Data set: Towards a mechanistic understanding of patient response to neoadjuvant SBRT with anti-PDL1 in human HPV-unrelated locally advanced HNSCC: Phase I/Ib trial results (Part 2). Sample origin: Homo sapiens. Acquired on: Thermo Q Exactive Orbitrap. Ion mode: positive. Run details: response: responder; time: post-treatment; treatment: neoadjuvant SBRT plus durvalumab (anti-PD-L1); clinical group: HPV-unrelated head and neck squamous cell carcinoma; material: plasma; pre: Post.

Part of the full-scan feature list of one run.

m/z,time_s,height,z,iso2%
131.962,117,7.2e4,-,-
129.958,117,6.2e4,-,-
135.117,117,6.1e4,-,-
689.558,117,5.9e4,1,-
113.517,117,5.7e4,-,-
781.555,117,4.3e4,-,-
508.339,117,3.6e4,-,-
757.556,117,3.3e4,-,-
189.979,117,3.0e4,-,-
108.023,117,2.7e4,-,-
268.263,117,1.8e4,-,-
396.310,118,7.3e4,-,-
256.190,118,7.3e4,-,-
275.148,118,4.2e4,-,-
770.603,118,1.4e4,-,-
357.278,118,1.2e5,1,-
586.358,118,1.2e5,1,-
181.086,118,9.8e4,-,-
275.185,118,9.2e4,-,-
257.174,118,8.7e4,-,-
333.263,118,6.1e4,-,-
426.305,118,5.4e4,-,-
297.242,118,3.9e4,-,-
129.091,118,3.9e4,-,-
533.310,118,1.7e4,-,-
213.983,118,1.5e4,-,-
466.328,118,1.5e4,-,-
583.254,119,2.8e5,1,-
422.326,119,2.4e5,1,-
372.310,119,2.4e5,-,-
223.096,119,1.5e5,-,-
300.289,119,1.2e5,-,-
214.180,119,1.1e5,-,-
104.107,119,9.8e4,-,-
227.164,119,7.6e4,-,-
193.122,119,6.8e4,-,-
297.167,119,6.4e4,-,-
400.763,119,5.9e4,-,-
213.196,119,5.8e4,-,-
205.122,119,4.8e4,-,-
270.315,119,4.3e4,-,-
594.311,119,3.9e4,-,-
209.153,119,3.9e4,-,-
83.039,119,3.8e4,-,-
144.934,119,3.6e4,-,-
219.976,119,2.6e4,-,-
233.914,119,2.4e4,-,-
716.521,119,2.3e4,-,-
199.169,119,2.2e4,-,-
125.096,119,2.2e4,-,-
213.147,119,2.0e4,-,-
477.018,119,1.7e4,-,-
726.560,119,1.7e4,-,-
423.288,119,5.6e4,-,-
102.074,119,2.2e4,-,-
352.792,119,2.2e4,-,-
331.247,120,2.9e5,1,-
480.344,120,2.8e5,1,-
295.226,120,1.7e5,1,-
156.138,120,1.5e5,-,-
807.572,120,1.5e5,-,-
592.332,120,1.2e5,-,-
258.279,120,1.1e5,-,-
529.262,120,4.7e4,-,-
277.127,120,4.6e4,-,-
352.224,120,2.7e4,-,-
197.165,120,2.1e4,-,-
809.651,120,1.8e4,-,-
733.612,120,1.5e4,-,-
136.112,120,1.5e4,-,-
448.341,120,8.2e4,-,-
385.221,120,3.3e4,-,-
403.232,120,1.5e5,1,-
420.258,120,1.4e5,-,-
425.214,120,4.2e4,-,-
386.326,120,1.7e4,-,-
277.216,120,1.3e4,-,-
313.237,121,4.1e5,1,-
464.285,121,1.9e5,1,-
447.258,121,1.9e5,1,-
272.258,121,1.2e5,-,-
353.229,121,6.4e4,-,-
256.299,121,5.2e4,-,-
548.370,121,4.3e4,1,-
429.247,121,3.4e4,-,-
163.112,121,2.8e4,-,-
298.346,121,2.5e4,-,-
795.608,121,1.9e4,-,-
348.274,121,1.9e4,-,-
790.620,121,1.9e4,-,-
91.504,121,1.5e4,-,-
469.240,121,9.0e4,-,-
136.022,121,2.1e4,-,-
492.316,121,1.6e4,-,-
814.625,121,1.5e4,-,-
327.216,121,1.3e4,-,-
79.021,121,9.8e3,-,-
742.537,121,9.1e3,-,-
725.528,121,8.1e3,-,-
145.027,121,8.1e3,-,-
622.343,121,1.2e5,-,-
627.298,121,7.6e4,1,-
450.357,121,5.8e4,-,-
250.177,121,2.6e4,-,-
211.169,121,1.5e4,-,-
770.566,121,8.9e3,-,-
228.195,122,3.4e5,1,-
620.363,122,3.8e4,-,-
175.148,122,1.3e4,-,-
746.603,122,1.2e4,-,-
233.110,122,1.2e4,-,-
193.158,122,1.1e4,-,-
835.602,122,1.1e4,-,-
761.641,122,7.6e3,-,-
213.983,122,7.5e3,-,-
400.341,122,3.8e5,1,-
332.331,123,2.7e5,1,-
450.321,123,5.2e4,1,-
373.273,123,4.9e4,-,-
402.358,123,3.5e4,-,-
432.310,123,3.4e4,-,-
750.390,123,2.9e4,-,-
355.262,123,2.4e4,-,-
378.239,123,2.2e4,-,-
751.545,123,1.0e4,-,-
774.599,123,8.1e3,-,-
279.093,123,5.9e4,-,-
510.354,123,5.1e4,1,-
583.254,123,2.3e4,-,-
283.237,123,1.5e4,-,-
281.164,123,5.3e3,-,-
104.107,123,2.1e4,-,-
836.613,123,1.0e4,1,-
144.931,123,9.0e3,-,-
132.035,123,8.0e3,-,-
746.569,123,5.6e3,-,-
452.373,124,2.7e4,-,-
145.029,124,7.5e3,-,-
143.974,124,6.0e3,-,-
650.374,124,1.1e5,1,-
655.329,124,8.8e4,-,-
251.127,124,6.6e4,-,-
597.364,124,5.9e4,1,-
326.378,124,2.2e4,-,-
170.154,124,2.1e4,-,-
269.138,124,1.1e4,-,-
146.832,124,5.6e3,-,-
778.421,125,6.5e4,-,-
783.377,125,4.5e4,-,-
595.348,125,3.5e4,-,-
414.357,125,7.2e3,-,-
111.519,125,6.7e4,-,-
225.196,125,4.1e4,-,-
145.040,125,5.8e3,-,-
340.357,125,6.2e4,1,-
371.326,125,5.6e4,-,-
284.330,125,2.2e4,-,-
445.279,125,2.0e4,-,-
194.154,125,1.6e4,-,-
821.495,125,1.2e4,-,-
829.554,125,9.9e3,-,-
147.031,125,6.7e3,-,-
294.227,125,4.5e3,-,-
158.154,126,2.5e5,-,-
209.153,126,8.7e4,-,-
366.372,126,5.1e4,1,-
460.269,126,2.6e4,-,-
432.237,127,1.0e5,-,-
437.192,127,4.8e4,1,-
286.143,127,3.9e4,-,-
119.085,127,1.1e4,-,-
806.453,127,5.2e4,-,-
300.289,128,1.3e4,-,-
415.211,129,1.8e5,1,-
437.193,129,6.3e4,1,-
432.238,129,3.3e4,-,-
460.268,129,1.8e4,-,-
104.107,129,1.5e4,-,-
766.572,129,1.4e4,-,-
104.952,129,9.4e3,-,-
106.950,129,5.3e3,-,-
820.490,129,1.6e4,-,-
868.489,129,8.7e3,-,-
792.586,129,6.8e3,-,-
212.201,129,7.9e4,-,-
428.373,130,3.0e4,-,-
307.187,130,1.8e4,-,-
360.361,130,1.5e4,-,-
148.987,130,1.9e4,-,-
145.022,132,1.6e4,-,-
144.940,132,1.5e4,-,-
327.213,132,7.3e3,-,-
357.278,132,1.4e5,1,-
145.033,132,1.6e4,-,-
144.934,132,1.5e4,-,-
90.976,132,2.8e4,-,-
86.096,132,2.6e4,-,-
430.389,132,1.1e4,-,-
122.096,132,8.5e3,-,-
136.112,132,8.3e3,-,-
